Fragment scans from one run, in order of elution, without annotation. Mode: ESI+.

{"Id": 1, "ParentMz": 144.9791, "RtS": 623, "ions": [[121.965, 100], [131.960, 28], [144.981, 43]]}

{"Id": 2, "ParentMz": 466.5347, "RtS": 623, "ions": [[90.976, 14], [101.067, 8], [103.923, 6], [132.980, 6], [147.014, 12], [162.052, 11], [216.924, 5], [226.948, 17], [233.019, 7], [234.017, 6], [239.136, 7], [251.088, 5], [271.314, 5], [273.321, 7], [299.004, 6], [328.980, 6], [329.103, 4], [334.910, 10], [337.008, 8], [347.203, 6], [350.004, 6], [367.332, 6], [379.191, 6], [401.142, 4], [408.244, 5], [418.302, 7], [421.351, 5], [423.028, 7], [464.516, 12], [466.537, 100]]}

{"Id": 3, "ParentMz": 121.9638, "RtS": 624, "ions": [[82.062, 14], [121.965, 100]]}

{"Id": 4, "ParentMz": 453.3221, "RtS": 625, "ions": [[80.949, 7], [89.058, 6], [98.981, 12], [170.029, 8], [182.087, 6], [187.037, 100], [189.187, 7], [195.063, 8], [195.969, 12], [216.922, 30], [222.096, 7], [226.938, 7], [226.957, 8], [239.146, 6], [242.286, 11], [247.029, 8], [250.185, 12], [261.126, 8], [268.977, 6], [276.093, 9], [295.940, 10], [310.130, 6], [314.976, 6], [315.921, 8], [331.155, 6], [333.020, 9], [336.189, 7], [338.132, 7], [358.192, 7], [383.256, 7], [386.979, 7], [391.958, 7], [410.073, 8], [450.969, 16], [451.196, 9]]}

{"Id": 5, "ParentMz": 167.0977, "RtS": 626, "ions": [[124.087, 100], [125.086, 8], [167.094, 13]]}

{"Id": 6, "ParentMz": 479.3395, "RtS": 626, "ions": [[137.095, 37], [152.961, 69], [178.012, 67], [179.029, 80], [199.006, 45], [206.888, 47], [217.081, 45], [218.921, 39], [239.150, 100], [240.969, 53], [254.036, 49], [301.820, 49], [311.115, 47], [312.982, 47], [343.017, 63], [344.223, 33], [350.991, 39], [419.238, 65], [425.271, 57], [431.809, 39], [433.106, 51], [436.984, 47], [463.812, 45], [477.312, 76]]}

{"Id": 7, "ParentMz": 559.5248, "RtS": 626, "ions": [[87.043, 4], [90.954, 3], [90.977, 4], [101.068, 3], [124.086, 7], [125.079, 5], [168.038, 3], [195.116, 4], [222.974, 5], [226.955, 3], [232.154, 3], [242.281, 3], [254.943, 2], [259.220, 3], [305.161, 3], [317.113, 6], [327.178, 4], [351.213, 2], [362.917, 4], [392.186, 2], [393.194, 3], [397.188, 3], [404.983, 4], [421.331, 3], [424.274, 3], [432.983, 4], [448.903, 3], [473.037, 3], [473.314, 3], [511.142, 5], [515.291, 5], [518.779, 2], [556.381, 3], [557.400, 3], [557.504, 3], [559.518, 100]]}

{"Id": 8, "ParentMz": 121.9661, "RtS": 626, "ions": [[121.078, 7], [121.965, 100], [122.070, 26], [122.098, 15]]}

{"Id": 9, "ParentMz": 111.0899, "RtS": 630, "ions": [[88.001, 4], [111.090, 100]]}

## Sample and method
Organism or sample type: Homo sapiens
Instrument: maXis impact HD
Method: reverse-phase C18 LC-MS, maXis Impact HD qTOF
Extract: 90% ethanol-water
Material: stool (fecal swab)
Dataset: American Gut Phase 1 - Metabolomics
Tags: human, stool, fecal, metabolome
